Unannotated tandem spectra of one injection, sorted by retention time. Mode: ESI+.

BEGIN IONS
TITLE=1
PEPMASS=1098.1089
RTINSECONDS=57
160.075 87
161.083 10
177.102 100
178.105 12
218.126 4
559.153 5
921.997 4
END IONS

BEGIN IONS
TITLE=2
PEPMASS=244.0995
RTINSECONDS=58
120.082 37
121.082 26
129.101 10
160.963 8
166.087 100
167.085 19
187.115 8
196.910 8
216.969 12
238.167 8
END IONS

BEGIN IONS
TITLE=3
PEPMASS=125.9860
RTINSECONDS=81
84.959 100
99.005 6
102.970 10
120.973 4
END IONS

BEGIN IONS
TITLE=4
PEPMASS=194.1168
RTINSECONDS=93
83.012 13
84.958 18
130.094 9
135.045 23
148.021 12
149.001 13
152.033 11
171.051 9
172.127 9
194.115 100
END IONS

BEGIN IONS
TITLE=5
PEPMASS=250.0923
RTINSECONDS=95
136.062 100
137.066 18
145.067 8
168.901 8
170.964 8
184.007 14
212.129 16
227.936 24
239.069 10
250.096 55
END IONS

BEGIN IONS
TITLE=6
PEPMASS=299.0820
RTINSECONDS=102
97.028 9
136.034 5
136.062 100
167.059 5
211.180 5
222.028 8
239.077 5
255.973 8
280.865 5
299.085 17
END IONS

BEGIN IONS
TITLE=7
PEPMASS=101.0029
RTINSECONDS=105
79.017 32
86.003 14
88.024 21
97.033 25
101.003 100
END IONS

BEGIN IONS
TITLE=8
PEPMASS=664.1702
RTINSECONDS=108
205.083 20
293.102 14
294.092 19
316.072 16
422.235 16
437.157 17
438.157 19
535.129 27
566.198 51
664.171 100
END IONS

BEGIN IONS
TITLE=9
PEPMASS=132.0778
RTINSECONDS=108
84.961 7
86.096 17
90.051 9
113.963 23
117.042 7
117.060 16
122.022 9
129.012 8
132.077 100
END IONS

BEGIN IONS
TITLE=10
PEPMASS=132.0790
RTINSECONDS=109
86.020 8
88.013 9
104.004 9
106.022 12
109.027 11
113.962 21
115.053 6
121.008 15
122.023 7
132.079 100
END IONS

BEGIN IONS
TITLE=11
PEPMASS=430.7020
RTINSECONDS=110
110.073 11
199.069 14
205.099 13
208.983 8
212.122 14
235.031 11
262.094 8
306.195 12
428.225 10
430.702 100
END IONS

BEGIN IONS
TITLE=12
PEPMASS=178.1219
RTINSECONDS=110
98.978 10
101.003 23
104.053 7
119.050 18
130.096 7
132.001 8
140.045 10
155.048 8
176.020 10
178.124 100
END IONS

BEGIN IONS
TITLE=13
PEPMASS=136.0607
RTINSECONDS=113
113.039 11
136.062 100
END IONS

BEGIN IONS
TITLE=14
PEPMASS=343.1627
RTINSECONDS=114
91.044 14
101.104 12
130.101 12
136.075 100
148.061 25
191.846 14
196.058 14
215.145 14
279.094 31
341.113 19
END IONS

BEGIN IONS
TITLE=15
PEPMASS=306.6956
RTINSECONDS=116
86.097 63
87.101 11
184.093 12
197.014 11
237.134 20
250.151 29
264.132 11
297.692 12
305.158 83
306.694 100
END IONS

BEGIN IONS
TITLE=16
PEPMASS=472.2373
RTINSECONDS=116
86.095 13
143.119 26
181.094 17
189.127 14
209.088 42
227.176 13
375.164 22
379.197 35
454.231 24
472.240 100
END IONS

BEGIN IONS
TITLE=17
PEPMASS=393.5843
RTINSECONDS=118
129.103 8
136.062 100
138.056 8
226.149 8
240.820 8
243.086 10
341.125 11
348.067 39
349.078 8
359.141 11
END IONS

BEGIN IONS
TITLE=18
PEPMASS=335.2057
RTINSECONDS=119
86.096 45
143.116 59
171.113 37
174.080 13
185.106 16
189.032 28
190.030 9
250.153 100
254.164 19
286.146 10
END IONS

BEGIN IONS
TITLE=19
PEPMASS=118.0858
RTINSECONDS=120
108.002 10
118.085 100
END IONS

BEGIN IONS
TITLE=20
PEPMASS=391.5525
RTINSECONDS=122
86.096 56
136.063 31
143.117 100
171.111 50
172.121 19
173.126 32
244.167 37
251.175 19
340.728 23
380.187 27
END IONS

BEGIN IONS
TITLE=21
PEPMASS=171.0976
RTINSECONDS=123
113.062 19
115.018 17
121.008 12
125.983 56
142.092 16
144.003 18
146.998 15
150.021 14
154.130 19
171.099 100
END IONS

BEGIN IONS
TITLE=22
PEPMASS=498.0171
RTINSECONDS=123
86.099 44
110.073 23
133.061 22
143.117 20
187.144 100
215.141 40
235.113 23
370.867 21
417.053 20
444.488 29
END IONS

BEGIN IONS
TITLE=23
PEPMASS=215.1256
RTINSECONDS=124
110.042 7
116.989 13
147.977 7
154.986 10
162.974 7
167.086 10
172.969 7
190.987 8
197.123 8
215.124 100
END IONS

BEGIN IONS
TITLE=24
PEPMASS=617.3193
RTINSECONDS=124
129.105 20
356.091 19
400.231 18
555.338 20
559.750 22
582.635 19
613.999 21
615.286 32
615.318 24
617.321 100
END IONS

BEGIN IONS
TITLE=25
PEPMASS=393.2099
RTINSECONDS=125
90.062 8
104.107 7
120.080 11
191.075 8
283.820 7
344.873 11
381.347 8
384.191 8
389.201 8
393.208 100
END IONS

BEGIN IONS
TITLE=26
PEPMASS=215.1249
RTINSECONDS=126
150.971 7
151.983 7
154.090 10
173.978 8
190.991 10
192.995 6
195.053 9
204.085 8
210.905 7
215.124 100
END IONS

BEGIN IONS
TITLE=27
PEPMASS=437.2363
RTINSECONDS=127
129.100 5
147.079 9
151.089 5
156.076 7
178.049 7
195.108 5
224.922 6
272.115 6
430.697 5
437.232 100
END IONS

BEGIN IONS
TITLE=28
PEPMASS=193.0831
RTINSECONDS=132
135.047 18
147.010 13
148.073 9
155.045 8
165.008 15
168.959 14
170.971 11
174.054 10
191.065 12
193.081 100
END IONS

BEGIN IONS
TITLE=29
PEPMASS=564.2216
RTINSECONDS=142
120.079 15
151.111 26
219.121 15
243.120 17
250.129 14
264.111 14
314.172 17
435.181 20
545.472 17
564.221 100
END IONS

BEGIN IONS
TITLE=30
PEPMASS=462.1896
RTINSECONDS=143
125.072 19
177.009 17
177.031 24
179.048 18
213.093 26
253.159 18
333.141 19
428.065 19
433.278 18
462.195 100
END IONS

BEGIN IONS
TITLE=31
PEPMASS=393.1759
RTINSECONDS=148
124.035 16
137.045 100
138.046 15
161.098 15
197.004 14
209.957 14
228.000 15
241.113 16
390.675 22
393.177 64
END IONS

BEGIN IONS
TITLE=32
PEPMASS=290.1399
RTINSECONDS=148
80.058 12
109.062 10
118.089 10
154.939 9
212.109 13
241.110 10
253.064 10
273.114 11
279.089 10
290.139 100
END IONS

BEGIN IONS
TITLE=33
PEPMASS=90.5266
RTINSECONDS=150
79.018 50
80.019 11
87.005 43
88.023 100
END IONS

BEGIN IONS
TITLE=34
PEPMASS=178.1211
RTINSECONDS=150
101.002 25
117.094 10
134.956 14
135.027 12
149.028 9
152.970 11
154.028 12
156.020 10
159.008 9
178.124 100
END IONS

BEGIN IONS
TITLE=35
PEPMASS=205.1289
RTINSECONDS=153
115.062 4
148.078 4
149.044 4
158.989 4
162.970 6
163.103 6
178.120 11
180.980 9
198.994 5
205.131 100
END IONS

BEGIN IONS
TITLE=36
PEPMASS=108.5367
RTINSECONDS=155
79.017 29
86.006 36
87.002 52
94.013 28
95.010 100
104.013 22
END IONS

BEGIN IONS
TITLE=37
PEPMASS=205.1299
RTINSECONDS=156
112.115 9
145.097 9
160.047 13
163.942 9
180.981 45
187.119 10
190.094 9
198.999 10
201.985 10
205.128 100
END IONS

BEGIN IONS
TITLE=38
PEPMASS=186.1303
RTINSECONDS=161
98.018 6
125.059 7
127.092 7
145.104 23
149.060 6
163.115 100
175.023 7
175.988 8
181.122 27
186.129 85
END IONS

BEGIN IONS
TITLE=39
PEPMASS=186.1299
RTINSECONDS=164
75.024 6
127.097 9
145.102 34
162.051 7
163.115 100
163.940 10
164.038 6
164.119 10
181.124 10
186.132 84
END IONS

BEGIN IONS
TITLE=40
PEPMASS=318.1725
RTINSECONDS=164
79.022 11
180.989 12
226.128 10
228.117 11
240.141 12
240.984 16
245.043 12
299.202 15
308.046 10
318.174 100
END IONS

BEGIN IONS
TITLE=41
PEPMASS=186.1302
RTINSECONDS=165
93.036 6
127.094 21
143.090 7
145.104 25
163.115 100
164.115 23
181.125 23
181.947 8
182.125 10
186.130 94
END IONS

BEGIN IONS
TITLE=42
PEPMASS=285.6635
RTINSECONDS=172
206.098 25
207.141 27
215.119 100
224.125 69
233.127 60
241.983 25
242.135 74
251.139 31
260.153 46
272.157 93
END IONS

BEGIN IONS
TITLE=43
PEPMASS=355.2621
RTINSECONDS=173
135.118 25
159.115 19
171.113 13
215.141 11
249.134 13
273.181 11
299.195 15
337.245 14
353.231 20
355.258 100
END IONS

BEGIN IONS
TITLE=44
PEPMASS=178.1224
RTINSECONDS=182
97.102 5
100.073 6
101.002 24
107.021 8
119.051 12
133.052 9
136.086 7
151.070 5
155.909 6
178.119 100
END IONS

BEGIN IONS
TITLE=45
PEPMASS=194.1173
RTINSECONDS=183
112.992 11
133.070 9
135.116 12
161.055 12
165.045 15
167.956 15
170.912 8
183.014 11
188.964 9
194.115 100
END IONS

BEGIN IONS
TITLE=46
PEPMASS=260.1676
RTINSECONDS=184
102.970 10
138.066 12
151.073 11
156.172 11
199.062 15
219.977 11
235.982 10
237.004 22
237.122 12
260.164 100
END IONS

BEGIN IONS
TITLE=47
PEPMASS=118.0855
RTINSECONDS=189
116.970 5
117.005 26
117.960 5
118.001 9
118.086 100
END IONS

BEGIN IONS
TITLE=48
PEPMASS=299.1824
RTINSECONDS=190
101.001 15
136.061 9
144.986 9
179.960 9
215.069 8
222.014 8
242.249 10
243.037 10
282.142 11
299.184 100
END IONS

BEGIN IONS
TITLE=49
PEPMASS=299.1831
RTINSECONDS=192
107.077 15
120.081 9
165.087 9
216.983 10
240.006 11
271.152 14
276.128 13
279.996 11
296.270 9
299.182 100
END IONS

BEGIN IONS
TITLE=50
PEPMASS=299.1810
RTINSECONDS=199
136.063 10
180.100 9
210.909 7
220.925 9
224.040 7
228.953 9
229.031 8
236.132 12
283.891 10
299.182 100
END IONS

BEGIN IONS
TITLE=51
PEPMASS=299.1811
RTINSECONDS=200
118.962 9
125.076 9
166.087 10
191.084 10
203.181 7
227.161 9
266.957 8
267.184 12
286.141 8
299.182 100
END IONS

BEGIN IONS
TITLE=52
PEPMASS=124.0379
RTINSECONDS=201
80.931 11
88.024 13
90.018 14
100.034 11
103.006 17
107.952 9
117.957 12
124.037 100
END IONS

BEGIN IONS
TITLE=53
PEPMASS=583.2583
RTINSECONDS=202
129.100 18
134.978 17
213.127 13
243.245 13
449.545 14
491.235 21
495.216 23
539.004 13
548.603 15
583.255 100
END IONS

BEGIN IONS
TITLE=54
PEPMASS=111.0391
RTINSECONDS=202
78.000 11
87.005 100
88.001 18
88.022 14
96.009 37
97.010 32
97.032 26
99.009 12
102.036 14
107.025 17
END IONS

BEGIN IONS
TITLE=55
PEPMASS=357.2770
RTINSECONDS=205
79.054 10
121.097 12
182.851 12
195.132 15
201.167 14
230.210 11
268.943 13
300.165 10
339.263 11
357.276 100
END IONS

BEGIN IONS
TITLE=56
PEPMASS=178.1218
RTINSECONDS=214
101.003 13
109.068 6
114.087 10
115.980 6
117.951 5
119.051 9
120.052 4
120.924 7
152.969 11
178.121 100
END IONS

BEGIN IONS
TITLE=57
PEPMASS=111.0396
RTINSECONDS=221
87.003 90
87.074 23
88.006 24
88.023 48
96.010 100
99.013 50
99.946 20
100.033 20
106.010 46
109.018 23
END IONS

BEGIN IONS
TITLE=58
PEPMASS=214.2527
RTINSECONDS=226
85.101 21
97.067 12
118.964 13
125.009 12
149.944 10
171.084 13
172.962 10
191.090 13
201.146 10
214.250 100
END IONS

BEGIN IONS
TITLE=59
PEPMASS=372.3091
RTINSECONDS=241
77.004 6
85.027 45
101.862 7
144.102 15
156.973 6
268.065 6
268.870 6
281.180 7
289.113 7
372.314 100
END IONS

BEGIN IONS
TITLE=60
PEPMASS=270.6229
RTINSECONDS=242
79.020 50
118.916 53
154.983 50
161.074 43
170.110 39
180.985 51
190.963 100
227.061 61
242.126 41
246.987 77
END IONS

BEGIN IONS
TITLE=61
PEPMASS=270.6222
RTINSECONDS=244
104.104 48
136.930 55
146.945 59
163.115 50
190.046 53
210.956 71
248.968 100
249.073 53
249.097 59
267.972 60
END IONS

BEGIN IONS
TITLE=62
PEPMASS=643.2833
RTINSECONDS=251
176.990 12
308.023 12
311.239 16
357.058 14
361.285 16
501.674 12
563.243 13
637.336 11
639.977 12
643.281 100
END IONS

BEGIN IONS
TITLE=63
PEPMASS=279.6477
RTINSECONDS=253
86.096 88
104.111 84
133.065 62
163.117 57
170.918 67
184.077 67
228.974 84
237.090 60
240.099 100
245.187 60
END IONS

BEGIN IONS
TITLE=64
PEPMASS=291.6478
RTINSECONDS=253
104.109 98
134.887 76
152.932 76
166.060 78
171.100 83
189.056 100
197.205 83
205.013 93
222.126 78
280.120 85
END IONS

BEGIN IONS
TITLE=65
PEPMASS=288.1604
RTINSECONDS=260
142.080 28
160.049 32
166.058 32
184.077 54
200.032 28
229.156 31
240.101 100
267.859 37
277.152 58
279.122 28
END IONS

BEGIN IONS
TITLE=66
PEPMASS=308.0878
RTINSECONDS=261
93.036 49
125.001 37
166.057 44
184.075 68
208.990 39
240.101 84
277.155 56
285.072 100
295.189 55
303.087 68
END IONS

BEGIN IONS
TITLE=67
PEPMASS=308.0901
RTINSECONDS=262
133.031 17
171.040 21
184.072 20
248.967 19
266.977 19
277.157 21
285.042 22
285.073 100
287.077 22
303.085 30
END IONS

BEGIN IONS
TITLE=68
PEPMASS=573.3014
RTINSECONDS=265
104.108 10
155.009 11
184.073 34
313.273 100
314.278 20
315.281 7
554.297 6
555.294 21
570.360 31
571.358 11
END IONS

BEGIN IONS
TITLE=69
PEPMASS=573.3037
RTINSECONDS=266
104.106 8
155.009 6
184.074 32
313.217 5
313.273 100
314.276 26
315.279 4
555.297 18
570.357 24
571.365 13
END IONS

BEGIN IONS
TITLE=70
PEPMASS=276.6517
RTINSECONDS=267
139.031 71
176.051 63
184.078 94
198.970 100
213.956 90
214.939 71
226.017 85
237.992 63
256.109 90
268.139 60
END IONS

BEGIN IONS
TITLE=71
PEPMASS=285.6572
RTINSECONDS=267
104.107 34
112.993 39
136.931 80
166.065 25
184.071 100
210.974 31
240.102 32
267.137 25
276.051 28
277.151 54
END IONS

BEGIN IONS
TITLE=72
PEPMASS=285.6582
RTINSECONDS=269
112.992 38
149.034 27
178.063 37
184.072 100
228.971 40
240.098 53
266.142 28
267.876 36
267.998 32
277.151 61
END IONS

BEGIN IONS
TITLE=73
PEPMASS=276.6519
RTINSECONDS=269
81.074 75
104.109 49
131.001 49
152.063 77
154.948 66
167.045 51
184.077 100
210.969 83
238.005 58
268.113 68
END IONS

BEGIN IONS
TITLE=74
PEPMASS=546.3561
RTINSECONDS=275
86.094 9
104.107 33
124.998 14
146.983 21
184.073 100
339.286 13
363.294 13
485.266 16
544.334 33
546.348 92
END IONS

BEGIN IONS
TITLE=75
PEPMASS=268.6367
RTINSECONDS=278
104.109 58
131.003 57
154.944 72
180.957 67
184.074 100
198.969 63
210.967 71
216.982 69
240.102 72
258.844 58
END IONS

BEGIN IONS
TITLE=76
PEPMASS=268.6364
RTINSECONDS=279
83.085 36
105.110 31
112.993 49
136.929 63
167.045 33
184.073 100
193.934 33
198.969 38
221.143 40
254.985 37
END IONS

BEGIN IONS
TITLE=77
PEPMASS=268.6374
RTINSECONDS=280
104.102 62
121.096 35
151.979 45
162.946 33
168.796 33
169.050 58
184.074 100
185.075 39
221.149 32
259.140 32
END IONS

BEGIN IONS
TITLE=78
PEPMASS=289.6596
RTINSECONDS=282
124.998 43
181.028 38
184.075 100
214.942 71
215.020 39
216.978 43
240.098 92
249.162 48
251.825 53
270.959 58
END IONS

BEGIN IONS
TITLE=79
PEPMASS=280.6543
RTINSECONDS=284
104.106 72
118.920 26
136.930 80
154.938 22
167.018 27
184.073 100
210.968 26
228.977 51
240.104 30
272.157 24
END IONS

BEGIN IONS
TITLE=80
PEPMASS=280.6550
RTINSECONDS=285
81.073 32
86.096 36
125.001 29
136.928 28
154.944 33
162.944 33
180.959 28
184.073 100
189.101 31
240.098 66
END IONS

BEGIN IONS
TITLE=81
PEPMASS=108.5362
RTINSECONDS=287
77.999 21
87.004 100
88.024 19
89.010 11
95.008 15
98.012 21
105.998 13
107.017 20
END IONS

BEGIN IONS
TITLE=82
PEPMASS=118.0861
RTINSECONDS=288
115.521 12
118.085 100
END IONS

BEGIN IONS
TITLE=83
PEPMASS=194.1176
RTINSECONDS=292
102.974 8
134.981 11
135.042 17
137.921 10
152.117 7
152.939 9
163.127 7
170.956 13
192.120 13
194.115 100
END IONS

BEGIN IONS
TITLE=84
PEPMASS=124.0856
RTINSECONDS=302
89.032 9
90.947 6
97.026 3
100.034 24
109.036 11
124.085 100
END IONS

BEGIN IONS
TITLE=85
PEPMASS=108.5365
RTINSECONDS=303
87.007 59
96.007 29
99.944 50
104.038 69
105.013 100
END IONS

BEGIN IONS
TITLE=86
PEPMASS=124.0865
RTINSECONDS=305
80.014 5
124.088 100
END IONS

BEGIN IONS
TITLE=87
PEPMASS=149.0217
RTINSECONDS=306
116.005 10
121.025 6
121.960 5
128.019 26
129.878 4
149.023 100
END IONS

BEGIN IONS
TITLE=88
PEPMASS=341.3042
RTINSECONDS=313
103.874 14
145.108 12
281.955 16
290.044 12
301.136 100
302.117 13
302.141 14
319.146 19
320.692 15
341.306 73
END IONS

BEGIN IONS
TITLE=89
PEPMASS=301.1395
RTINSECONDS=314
118.924 5
139.031 4
184.074 11
229.978 5
240.100 8
260.857 5
271.123 11
290.898 5
291.143 4
301.139 100
END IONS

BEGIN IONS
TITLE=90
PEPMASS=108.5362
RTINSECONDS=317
88.021 100
98.013 62
99.948 85
END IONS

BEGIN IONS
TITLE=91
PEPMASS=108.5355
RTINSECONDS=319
87.005 8
96.515 11
97.514 25
98.512 100
98.561 7
98.648 9
98.956 10
99.515 12
106.515 20
END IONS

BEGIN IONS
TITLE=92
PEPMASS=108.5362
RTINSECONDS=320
86.004 84
87.002 100
96.011 68
96.999 74
END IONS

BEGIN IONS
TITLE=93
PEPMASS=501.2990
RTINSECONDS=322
120.968 14
228.975 10
341.304 36
461.264 100
462.270 21
471.266 11
477.229 14
479.777 13
495.246 11
501.293 49
END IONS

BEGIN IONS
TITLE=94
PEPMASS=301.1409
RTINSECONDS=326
88.041 100
118.924 65
136.931 76
154.940 77
172.951 64
184.076 77
210.966 63
228.979 70
246.990 96
301.143 80
END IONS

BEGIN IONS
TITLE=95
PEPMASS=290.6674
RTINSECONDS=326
118.920 96
158.038 56
167.050 54
180.951 48
216.981 52
228.086 67
235.207 72
240.098 100
254.984 65
282.160 74
END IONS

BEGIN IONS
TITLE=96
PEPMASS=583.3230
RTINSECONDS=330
155.013 31
184.070 36
267.266 19
341.304 100
342.311 19
421.274 27
524.376 22
565.307 21
566.328 17
583.330 64
END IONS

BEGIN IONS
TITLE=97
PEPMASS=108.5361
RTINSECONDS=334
78.000 41
86.005 100
87.003 96
90.946 20
95.026 48
96.010 31
98.007 46
105.015 39
END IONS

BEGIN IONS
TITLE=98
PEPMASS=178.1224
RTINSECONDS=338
101.983 10
116.004 9
119.048 34
139.983 11
161.076 14
178.120 100
END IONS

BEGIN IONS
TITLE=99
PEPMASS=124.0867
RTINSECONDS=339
79.016 8
99.950 6
106.067 7
113.966 6
115.963 10
124.088 100
END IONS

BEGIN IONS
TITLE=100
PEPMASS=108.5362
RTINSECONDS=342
87.005 8
88.769 5
96.010 17
97.512 31
98.512 100
99.517 13
103.226 7
106.516 18
END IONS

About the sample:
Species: Mus musculus
MS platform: maXis
Preparation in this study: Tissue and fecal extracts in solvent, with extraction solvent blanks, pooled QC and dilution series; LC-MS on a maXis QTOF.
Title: CalTech murine model autism study
Accession: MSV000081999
